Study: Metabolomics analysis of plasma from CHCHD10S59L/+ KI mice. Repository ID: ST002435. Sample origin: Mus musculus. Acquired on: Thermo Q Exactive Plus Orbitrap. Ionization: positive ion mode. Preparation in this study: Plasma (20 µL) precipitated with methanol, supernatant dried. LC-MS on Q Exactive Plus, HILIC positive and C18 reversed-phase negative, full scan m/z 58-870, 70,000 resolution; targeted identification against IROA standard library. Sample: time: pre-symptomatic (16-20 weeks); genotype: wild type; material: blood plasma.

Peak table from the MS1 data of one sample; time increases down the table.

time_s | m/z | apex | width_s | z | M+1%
7 | 113.964 | 2.9e5 | 4 | - | -
13 | 113.964 | 2.9e5 | 6 | - | -
17 | 139.988 | 6.9e5 | 33 | - | -
17 | 70.066 | 2.8e5 | 16 | - | -
23 | 112.076 | 6.0e5 | 31 | - | -
23 | 104.071 | 3.3e5 | 7 | - | -
24 | 120.102 | 3.8e5 | 11 | - | -
25 | 130.159 | 4.3e5 | 37 | - | -
28 | 120.102 | 3.9e5 | 3 | - | -
29 | 111.092 | 3.1e5 | 5 | - | -
31 | 120.102 | 4.1e5 | 6 | - | -
32 | 124.087 | 5.2e5 | 10 | - | -
33 | 104.071 | 3.3e5 | 12 | - | -
34 | 113.964 | 3.2e5 | 26 | - | -
35 | 120.102 | 4.0e5 | 20 | - | -
36 | 486.824 | 4.1e5 | 46 | - | -
36 | 70.066 | 3.4e5 | 14 | - | -
36 | 72.082 | 2.5e5 | 9 | - | -
36 | 112.076 | 5.8e5 | 8 | - | -
37 | 61.041 | 6.0e5 | 27 | - | -
38 | 139.988 | 5.7e5 | 6 | - | -
40 | 75.101 | 3.5e5 | 3 | - | -
41 | 83.061 | 1.6e6 | 66 | - | -
41 | 139.123 | 1.0e6 | 11 | 1 | 9
41 | 111.092 | 5.8e5 | 15 | - | -
41 | 75.101 | 3.5e5 | 13 | - | -
42 | 70.066 | 3.4e5 | 7 | - | -
42 | 167.155 | 2.7e5 | 11 | - | -
43 | 139.988 | 6.7e5 | 4 | 1 | 6
44 | 124.087 | 5.0e5 | 15 | - | -
44 | 112.076 | 5.1e5 | 2 | - | -
45 | 113.964 | 3.6e5 | 26 | - | -
46 | 72.082 | 2.6e5 | 6 | - | -
46 | 527.851 | 6.4e5 | 55 | - | -
47 | 72.082 | 2.7e5 | 11 | - | -
47 | 130.159 | 4.2e5 | 20 | - | -
48 | 112.076 | 6.0e5 | 4 | - | -
48 | 139.988 | 5.9e5 | 25 | - | -
50 | 114.055 | 2.9e5 | 19 | - | -
50 | 104.071 | 3.4e5 | 32 | - | -
